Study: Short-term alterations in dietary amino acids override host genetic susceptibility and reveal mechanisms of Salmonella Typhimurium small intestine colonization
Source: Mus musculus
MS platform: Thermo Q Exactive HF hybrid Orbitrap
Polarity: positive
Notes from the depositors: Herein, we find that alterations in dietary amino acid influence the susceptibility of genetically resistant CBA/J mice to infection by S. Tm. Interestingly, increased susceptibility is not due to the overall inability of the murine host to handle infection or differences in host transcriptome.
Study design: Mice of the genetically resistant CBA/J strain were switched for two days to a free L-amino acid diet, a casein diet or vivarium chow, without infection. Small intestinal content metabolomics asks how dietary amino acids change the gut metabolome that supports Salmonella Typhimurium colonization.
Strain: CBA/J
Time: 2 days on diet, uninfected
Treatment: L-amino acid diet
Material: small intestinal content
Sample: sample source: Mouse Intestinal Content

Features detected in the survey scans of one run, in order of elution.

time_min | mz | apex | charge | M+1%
2.94 | 344.2543 | 1.4e6 | - | -
2.94 | 92.0372 | 8.7e5 | - | -
2.95 | 302.1961 | 1.2e6 | 1 | 17
2.97 | 429.3071 | 6.0e5 | - | -
3.00 | 533.3481 | 1.5e6 | 1 | 31
3.00 | 533.3471 | 1.3e6 | 1 | 37
3.01 | 560.3349 | 5.5e5 | - | -
3.02 | 534.3093 | 5.3e5 | - | -
3.02 | 83.0608 | 7.1e5 | - | -
3.03 | 533.3014 | 1.8e6 | - | -
3.03 | 417.2341 | 7.8e5 | - | -
3.05 | 137.0458 | 1.7e6 | - | -
3.07 | 438.2388 | 1.6e6 | 1 | 32
3.08 | 483.2769 | 6.4e5 | - | -
3.10 | 279.1703 | 2.3e6 | 1 | 16
3.10 | 782.4577 | 9.5e5 | 2 | 94
3.10 | 133.3308 | 9.7e5 | - | -
3.10 | 773.9443 | 6.5e5 | - | -
3.11 | 482.2736 | 2.0e6 | - | -
3.11 | 1032.0917 | 7.3e5 | - | -
3.11 | 159.1169 | 5.6e5 | - | -
3.11 | 1049.6201 | 1.6e6 | - | -
3.11 | 500.2841 | 1.3e6 | 1 | 35
3.11 | 1040.6050 | 1.0e6 | 2 | 71
3.11 | 114.6190 | 8.6e5 | - | -
3.11 | 366.1659 | 5.7e5 | - | -
3.12 | 482.2842 | 2.0e6 | 1 | 18
3.12 | 500.2947 | 1.5e6 | - | -
3.12 | 497.3045 | 1.1e6 | 1 | 13
3.12 | 559.3409 | 8.1e5 | 1 | 22
3.12 | 74.0964 | 1.8e6 | - | -
3.12 | 133.3291 | 1.8e6 | - | -
3.12 | 774.4463 | 6.8e5 | - | -
3.13 | 463.2706 | 1.3e6 | - | -
3.13 | 530.2191 | 7.2e5 | - | -
3.13 | 536.4592 | 6.7e5 | - | -
3.13 | 536.3344 | 1.6e6 | - | -
3.13 | 1040.1030 | 8.7e5 | - | -
3.14 | 534.3046 | 5.2e5 | - | -
3.14 | 537.3276 | 6.2e5 | - | -
3.14 | 652.3374 | 3.4e6 | 1 | 36
3.14 | 1048.6169 | 2.6e6 | - | -
3.14 | 1029.5748 | 2.4e6 | - | -
3.14 | 126.0219 | 1.6e6 | - | -
3.14 | 158.1540 | 6.4e5 | - | -
3.14 | 516.3172 | 5.8e5 | - | -
3.14 | 533.3629 | 5.6e5 | - | -
3.16 | 138.0429 | 6.9e5 | - | -
3.19 | 1030.5782 | 1.5e6 | - | -
3.20 | 496.2726 | 9.3e5 | - | -
3.21 | 515.2869 | 2.2e6 | - | -
3.21 | 533.3490 | 1.5e6 | - | -
3.21 | 126.0220 | 1.2e6 | - | -
3.21 | 362.2110 | 6.3e5 | - | -
3.22 | 533.3067 | 2.6e6 | 1 | 20
3.22 | 74.0964 | 2.0e6 | - | -
3.22 | 92.0372 | 7.6e5 | - | -
3.23 | 118.1226 | 1.4e6 | - | -
3.23 | 548.3445 | 5.6e5 | - | -
3.23 | 407.2388 | 6.6e5 | - | -
3.24 | 74.0964 | 2.1e6 | - | -
3.24 | 533.3494 | 1.1e6 | 1 | 14
3.26 | 514.3599 | 5.9e5 | - | -
3.26 | 114.0661 | 1.1e6 | - | -
3.27 | 547.3410 | 1.9e6 | - | -
3.27 | 246.1894 | 9.4e5 | - | -
3.29 | 120.1019 | 8.9e5 | - | -
3.29 | 321.1114 | 5.8e5 | 1 | 18
3.30 | 92.0372 | 8.2e5 | - | -
3.30 | 190.1075 | 6.5e5 | 1 | 14
3.30 | 313.1546 | 6.0e5 | - | -
3.31 | 401.2759 | 5.3e5 | - | -
3.31 | 458.2020 | 2.1e6 | 1 | 24
3.32 | 203.1027 | 6.0e5 | 1 | 10
3.34 | 376.2227 | 7.2e5 | - | -
3.35 | 74.0964 | 3.0e6 | - | -
3.35 | 137.0459 | 3.5e6 | - | -
3.35 | 120.1019 | 1.1e6 | - | -
3.35 | 162.0584 | 6.6e5 | - | -
3.35 | 378.2387 | 5.7e5 | - | -
3.36 | 530.2978 | 2.6e6 | - | -
3.36 | 629.3576 | 5.7e5 | - | -
3.37 | 269.1073 | 1.7e6 | - | -
3.37 | 136.0618 | 8.4e5 | - | -
3.39 | 115.0695 | 1.7e6 | - | -
3.39 | 120.1019 | 1.2e6 | - | -
3.39 | 138.0492 | 7.3e5 | - | -
3.39 | 441.3071 | 6.6e5 | - | -
3.39 | 74.0964 | 3.2e6 | - | -
3.41 | 512.2678 | 2.3e6 | 1 | 31
3.41 | 318.1812 | 9.5e5 | - | -
3.42 | 770.3685 | 5.5e5 | - | -
3.42 | 392.1484 | 6.2e5 | - | -
3.42 | 366.1520 | 1.5e6 | 1 | 18
3.43 | 342.2387 | 1.7e6 | - | -
3.43 | 769.3652 | 1.4e6 | - | -
3.43 | 302.1961 | 5.2e5 | - | -
3.45 | 505.1792 | 7.4e5 | 1 | 27
3.45 | 253.0931 | 1.3e6 | - | -
3.45 | 771.3814 | 1.3e6 | 1 | 50
3.46 | 415.2914 | 8.9e5 | - | -
3.47 | 533.3066 | 9.2e5 | - | -
3.47 | 768.3847 | 1.4e6 | - | -
3.48 | 538.2808 | 1.2e6 | - | -
3.49 | 769.3875 | 5.9e5 | - | -
3.50 | 330.2386 | 1.3e6 | - | -
3.50 | 533.3495 | 2.5e6 | - | -
3.51 | 114.0662 | 2.7e6 | - | -
3.53 | 533.2802 | 5.0e5 | - | -
3.54 | 534.3522 | 9.0e5 | - | -
3.55 | 143.0856 | 5.6e5 | - | -
3.56 | 516.2762 | 5.4e5 | - | -
3.56 | 533.3698 | 6.7e5 | - | -
3.56 | 533.3454 | 3.6e6 | 1 | 28
3.56 | 533.2874 | 1.0e6 | - | -
3.57 | 533.4133 | 5.1e5 | - | -
3.59 | 159.1169 | 9.0e5 | - | -
3.60 | 157.1013 | 1.1e6 | 1 | 20
3.60 | 533.2802 | 8.7e5 | 1 | 23
3.60 | 208.0639 | 7.5e5 | - | -
3.60 | 533.2402 | 5.7e5 | - | -
3.61 | 534.3523 | 1.3e6 | - | -
3.61 | 533.2719 | 8.7e5 | - | -
3.61 | 279.1703 | 7.7e5 | - | -
3.61 | 119.0855 | 7.0e5 | - | -
3.61 | 533.3841 | 6.3e5 | - | -
3.61 | 126.0219 | 1.6e6 | - | -
3.62 | 533.3563 | 2.1e6 | 1 | 31
3.62 | 533.3922 | 7.8e5 | - | -
3.62 | 516.3175 | 6.9e5 | - | -
3.62 | 142.0778 | 7.2e5 | - | -
3.63 | 115.0541 | 5.4e5 | - | -
3.63 | 131.0856 | 7.0e5 | - | -
3.63 | 533.5505 | 5.1e5 | - | -
3.63 | 143.0856 | 9.6e5 | - | -
3.63 | 534.2967 | 6.3e5 | - | -
3.63 | 210.1359 | 6.1e5 | - | -
3.65 | 183.1169 | 1.1e6 | - | -
3.65 | 516.2760 | 5.5e5 | - | -
3.65 | 537.3275 | 1.5e6 | - | -
3.66 | 133.5815 | 7.5e5 | - | -
3.67 | 500.2841 | 2.3e6 | - | -
3.67 | 126.0219 | 1.7e6 | - | -
3.67 | 1042.1062 | 7.5e5 | - | -
3.67 | 185.1326 | 6.6e5 | - | -
3.67 | 537.4709 | 5.6e5 | - | -
3.67 | 213.1638 | 5.4e5 | - | -
3.67 | 533.1008 | 5.1e5 | - | -
3.67 | 501.2976 | 5.0e5 | - | -
3.67 | 534.3515 | 1.2e6 | - | -
3.67 | 155.0855 | 8.1e5 | - | -
3.67 | 145.1012 | 7.0e5 | - | -
3.67 | 141.0699 | 6.8e5 | - | -
3.68 | 533.3769 | 1.0e6 | - | -
3.68 | 105.0699 | 7.7e5 | - | -
3.69 | 129.0698 | 5.5e5 | - | -
3.70 | 533.2771 | 1.2e6 | - | -
3.70 | 533.3697 | 1.0e6 | 1 | 26
3.70 | 533.3840 | 7.8e5 | - | -
3.70 | 126.0219 | 1.6e6 | - | -
3.70 | 337.2524 | 1.5e6 | - | -
3.70 | 501.2877 | 7.9e5 | - | -
3.70 | 91.0545 | 9.3e5 | - | -
3.71 | 104.1069 | 1.1e6 | - | -
3.71 | 464.2738 | 8.5e5 | - | -
3.71 | 1040.6049 | 3.4e6 | 1 | 46
3.71 | 133.3310 | 2.6e6 | - | -
3.71 | 1049.1183 | 2.4e6 | - | -
3.71 | 530.2191 | 1.9e6 | - | -
3.72 | 536.4593 | 1.7e6 | - | -
3.72 | 559.3407 | 1.2e6 | - | -
3.72 | 536.4732 | 6.2e5 | - | -
3.72 | 114.6203 | 5.9e5 | - | -
3.72 | 114.6190 | 2.0e6 | - | -
3.72 | 157.1013 | 1.4e6 | - | -
3.72 | 133.5799 | 1.4e6 | - | -
3.72 | 114.7305 | 1.0e6 | - | -
3.72 | 199.1482 | 9.6e5 | - | -
3.72 | 1033.0925 | 8.4e5 | - | -
3.72 | 171.1169 | 7.8e5 | - | -
3.72 | 530.2056 | 7.3e5 | - | -
3.72 | 534.2976 | 6.5e5 | - | -
3.72 | 116.5108 | 6.3e5 | - | -
3.72 | 531.2136 | 5.3e5 | - | -
3.73 | 227.1430 | 1.4e6 | - | -
3.73 | 129.0725 | 6.4e5 | - | -
3.74 | 1040.1035 | 2.9e6 | - | -
3.74 | 130.0975 | 9.2e5 | - | -
3.74 | 464.2633 | 8.3e5 | - | -
3.74 | 319.2420 | 6.6e5 | - | -
3.75 | 534.3092 | 1.3e6 | - | -
3.75 | 1041.1057 | 2.8e6 | - | -
3.75 | 515.3159 | 1.0e6 | - | -
3.75 | 516.2760 | 5.6e5 | - | -
3.75 | 211.1482 | 5.6e5 | - | -
3.76 | 516.3196 | 7.8e5 | - | -
3.76 | 209.1325 | 2.5e6 | - | -
3.76 | 534.3525 | 1.3e6 | - | -
3.76 | 128.0620 | 7.6e5 | - | -
3.76 | 155.0856 | 6.6e5 | - | -
3.76 | 533.2589 | 5.4e5 | - | -
3.77 | 169.1012 | 8.8e5 | - | -
3.77 | 197.1326 | 5.2e5 | - | -
3.79 | 533.2724 | 8.8e5 | - | -
3.79 | 518.2949 | 3.9e6 | 1 | 39
3.79 | 539.2844 | 5.0e5 | - | -
3.80 | 533.2605 | 6.5e5 | 1 | 30
3.80 | 533.3762 | 8.4e5 | 1 | 32
3.81 | 1032.0915 | 1.4e6 | - | -
3.85 | 531.3099 | 3.0e6 | 1 | 35
3.85 | 103.8383 | 2.5e6 | - | -
3.85 | 316.2230 | 1.7e6 | 1 | 22
3.87 | 103.8383 | 2.7e6 | - | -
3.87 | 104.3766 | 2.6e6 | - | -
3.88 | 104.3778 | 9.6e5 | - | -
3.88 | 207.2068 | 2.1e6 | - | -
3.88 | 103.8372 | 1.2e6 | 1 | 16
3.88 | 722.4983 | 7.0e5 | - | -
3.89 | 512.3446 | 1.0e6 | - | -
3.89 | 265.1547 | 5.4e5 | - | -
3.90 | 516.2752 | 5.4e5 | - | -
3.90 | 103.8384 | 2.7e6 | - | -
3.91 | 106.1112 | 2.6e6 | - | -
3.91 | 126.0662 | 1.8e6 | - | -
3.91 | 483.2768 | 5.7e5 | - | -
3.92 | 188.0918 | 8.6e5 | - | -
3.92 | 105.1041 | 3.7e6 | - | -
3.93 | 218.1388 | 1.0e6 | - | -
3.93 | 401.2759 | 7.1e5 | - | -
3.95 | 242.1135 | 5.8e5 | - | -
3.95 | 498.3287 | 5.4e5 | - | -
3.96 | 533.3496 | 1.2e6 | 1 | 25
3.96 | 561.3568 | 1.4e6 | 1 | 34
3.96 | 782.4580 | 6.4e5 | 2 | 79
3.98 | 149.1367 | 7.2e5 | - | -
3.99 | 556.3817 | 5.5e5 | - | -
3.99 | 634.4127 | 5.7e5 | - | -
3.99 | 459.3289 | 5.1e5 | 1 | 30
4.00 | 575.3556 | 1.6e6 | - | -
4.00 | 161.1366 | 5.6e5 | - | -
4.01 | 74.0964 | 1.7e6 | - | -
4.02 | 76.0758 | 1.8e6 | - | -
4.04 | 92.0372 | 9.6e5 | - | -
4.05 | 289.2234 | 5.3e5 | - | -
4.05 | 76.0759 | 2.2e6 | - | -
4.09 | 120.1019 | 2.0e6 | - | -
4.10 | 519.3098 | 1.1e6 | - | -
4.10 | 513.2997 | 6.9e5 | - | -
4.11 | 360.2605 | 1.5e6 | 1 | 18
4.11 | 496.2727 | 8.3e5 | 1 | 28
4.11 | 386.2761 | 5.3e5 | 1 | 22
4.12 | 112.0505 | 1.9e6 | - | -
4.12 | 92.0373 | 7.7e5 | - | -
4.15 | 228.0979 | 2.5e6 | - | -
4.15 | 231.1704 | 3.2e6 | - | -
4.16 | 302.2075 | 2.2e6 | - | -
4.17 | 286.1509 | 3.5e6 | - | -
4.17 | 92.0372 | 7.4e5 | - | -
4.17 | 74.0964 | 3.4e6 | - | -
4.19 | 304.1754 | 2.4e6 | 1 | 16
4.20 | 434.3264 | 1.2e6 | 1 | 32
4.20 | 455.2070 | 5.9e5 | 1 | 23
4.21 | 74.0964 | 3.9e6 | - | -
4.21 | 92.0372 | 7.6e5 | - | -
4.21 | 102.0915 | 5.3e5 | - | -
4.21 | 102.1279 | 5.5e5 | - | -
4.23 | 250.0798 | 2.3e6 | 1 | 11
4.23 | 137.0458 | 5.2e5 | - | -
4.23 | 90.0917 | 1.3e6 | - | -
4.23 | 477.1705 | 1.1e6 | 1 | 18
4.23 | 102.1278 | 5.5e5 | - | -
4.24 | 74.0964 | 3.8e6 | 1 | 6
4.24 | 457.1941 | 3.2e6 | 1 | 13
4.24 | 549.3206 | 7.1e5 | 1 | 34
4.25 | 137.0459 | 2.4e6 | - | -
4.26 | 540.3297 | 7.4e5 | - | -
4.27 | 113.0474 | 5.8e5 | - | -
4.27 | 113.7950 | 7.2e5 | - | -
4.27 | 141.0339 | 7.8e5 | - | -
4.27 | 102.1278 | 5.5e5 | - | -
4.28 | 316.2230 | 1.4e6 | - | -
4.28 | 295.1652 | 1.3e6 | 1 | 18
4.28 | 229.1013 | 8.7e5 | - | -
4.28 | 155.1292 | 8.2e5 | 1 | 9
4.28 | 265.1546 | 8.1e5 | 1 | 18
4.28 | 272.1352 | 5.4e5 | - | -
4.28 | 95.0242 | 5.8e5 | - | -
4.29 | 90.0917 | 2.5e6 | - | -
4.30 | 74.0964 | 3.7e6 | - | -
4.30 | 631.3856 | 1.2e6 | - | -
4.30 | 753.4042 | 6.8e5 | 1 | 37
4.31 | 90.0917 | 2.0e6 | - | -
4.31 | 84.0812 | 1.0e6 | - | -
4.32 | 630.3820 | 3.4e6 | - | -
4.32 | 328.2230 | 2.0e6 | 1 | 19
4.32 | 548.2961 | 9.2e5 | - | -
4.33 | 336.1916 | 8.3e5 | - | -
4.33 | 92.0372 | 7.1e5 | - | -
4.34 | 141.0340 | 3.3e6 | - | -
4.34 | 113.0540 | 1.4e6 | - | -
4.34 | 127.1230 | 2.8e6 | 1 | 9
4.34 | 500.1667 | 1.9e6 | - | -
4.34 | 794.3945 | 9.1e5 | 1 | 50
4.35 | 314.2073 | 9.4e5 | 1 | 17
4.35 | 138.0492 | 1.6e6 | 1 | 5
4.35 | 84.0812 | 1.6e6 | 1 | 6
4.35 | 263.1424 | 8.3e5 | - | -
4.36 | 273.0761 | 1.4e6 | 1 | 13
4.36 | 541.1569 | 1.4e6 | 1 | 25
4.36 | 313.1254 | 1.2e6 | - | -
4.36 | 90.0917 | 9.1e5 | - | -
4.37 | 141.0340 | 3.8e6 | 1 | 6
4.37 | 127.1230 | 3.1e6 | - | -
4.37 | 524.2984 | 5.8e5 | - | -
4.37 | 314.1458 | 5.1e5 | 1 | 14
4.37 | 287.1462 | 2.9e6 | 1 | 13
4.39 | 127.1230 | 2.9e6 | - | -
4.39 | 302.2074 | 2.4e6 | 1 | 16
4.39 | 559.1508 | 1.4e6 | 1 | 21
4.39 | 332.1244 | 9.2e5 | 1 | 13
4.39 | 512.2985 | 7.5e5 | - | -
4.39 | 160.1333 | 7.4e5 | 1 | 11
4.39 | 514.3349 | 5.5e5 | 1 | 30
4.39 | 74.0964 | 3.7e6 | - | -
4.41 | 361.2556 | 9.9e5 | 1 | 16
4.41 | 92.0372 | 6.0e5 | - | -
4.41 | 291.0699 | 2.6e6 | - | -
4.42 | 497.2354 | 1.4e6 | 1 | 21
4.43 | 74.0964 | 3.5e6 | - | -
4.43 | 134.1176 | 6.6e5 | - | -
4.45 | 559.3450 | 6.2e5 | 1 | 26
4.45 | 499.2858 | 6.6e5 | - | -
4.47 | 498.2825 | 2.7e6 | - | -
4.47 | 572.2524 | 5.9e5 | 1 | 31
4.47 | 329.1494 | 5.8e5 | 1 | 23
4.49 | 327.1523 | 2.7e6 | 1 | 11
4.49 | 290.0859 | 1.9e6 | 1 | 10
4.49 | 495.1946 | 7.2e5 | 1 | 24
4.50 | 102.0915 | 2.4e6 | - | -
4.50 | 496.2514 | 2.3e6 | 1 | 24
4.50 | 135.0301 | 1.3e6 | - | -
4.50 | 302.1499 | 9.7e5 | 1 | 16
4.51 | 92.0372 | 7.5e5 | - | -
4.51 | 557.1827 | 6.7e5 | 1 | 21
4.51 | 312.1413 | 2.3e6 | 1 | 13
4.52 | 102.0915 | 2.5e6 | 1 | 6
4.52 | 712.4237 | 7.4e5 | - | -
4.52 | 563.3361 | 2.9e6 | 1 | 34
4.52 | 546.3095 | 2.6e6 | 1 | 32
4.52 | 190.0710 | 9.6e5 | - | -
4.53 | 153.0538 | 2.1e6 | 1 | 6
4.53 | 135.0301 | 2.0e6 | - | -
4.53 | 269.1013 | 9.1e5 | - | -
4.53 | 362.2171 | 1.5e6 | 1 | 20
4.53 | 130.0499 | 8.5e5 | - | -
4.55 | 190.0710 | 2.2e6 | - | -
4.55 | 431.0972 | 1.9e6 | 1 | 25
4.55 | 137.0459 | 1.6e6 | - | -
4.55 | 102.1279 | 6.0e5 | 1 | 7
4.55 | 135.0301 | 1.9e6 | 1 | 6
4.55 | 711.0697 | 1.3e6 | 1 | 16
4.55 | 709.0726 | 6.8e5 | 1 | 13
4.55 | 246.1336 | 6.3e5 | 1 | 14
4.56 | 153.0538 | 1.8e6 | - | -
4.56 | 130.0499 | 1.6e6 | 1 | 7
4.56 | 375.1873 | 3.2e6 | 1 | 18
4.56 | 172.0605 | 5.6e5 | 1 | 8
4.57 | 153.0538 | 1.9e6 | - | -
4.57 | 130.0500 | 1.7e6 | 1 | 7
4.57 | 715.0637 | 1.3e6 | 1 | 14
4.58 | 190.0711 | 2.7e6 | 1 | 9
4.58 | 532.2939 | 1.1e6 | 1 | 29
4.59 | 164.0376 | 5.1e5 | - | -
4.60 | 549.3205 | 1.4e6 | - | -
4.60 | 153.0601 | 3.3e6 | - | -
4.61 | 597.2874 | 1.5e6 | 1 | 28
4.61 | 172.0969 | 5.3e5 | 1 | 11
4.61 | 217.0973 | 5.8e5 | 1 | 13
4.62 | 153.0601 | 2.8e6 | - | -
4.62 | 387.2600 | 8.2e5 | 1 | 20
4.62 | 148.0427 | 3.1e6 | - | -
4.63 | 104.1071 | 3.3e6 | - | -
4.64 | 137.0459 | 8.4e5 | - | -
4.65 | 111.0552 | 1.2e6 | - | -
4.66 | 391.2073 | 8.8e5 | 1 | 18
4.66 | 285.0829 | 5.8e5 | 1 | 13
4.66 | 323.1601 | 5.2e5 | 1 | 18
4.67 | 326.2073 | 7.7e5 | 1 | 18
4.67 | 601.3347 | 8.4e5 | 1 | 31
4.67 | 583.3242 | 6.1e5 | 1 | 32
4.69 | 263.1391 | 2.8e6 | 1 | 15
4.72 | 74.0964 | 3.8e6 | - | -
4.73 | 205.0972 | 3.0e6 | - | -
4.73 | 85.0288 | 5.2e5 | - | -
4.76 | 166.0864 | 3.4e6 | - | -
4.76 | 204.1183 | 5.8e5 | - | -
4.76 | 104.1071 | 2.6e6 | - | -
4.78 | 354.1998 | 6.4e5 | 1 | 19
4.78 | 104.1071 | 2.4e6 | - | -
4.78 | 121.0841 | 1.2e6 | - | -
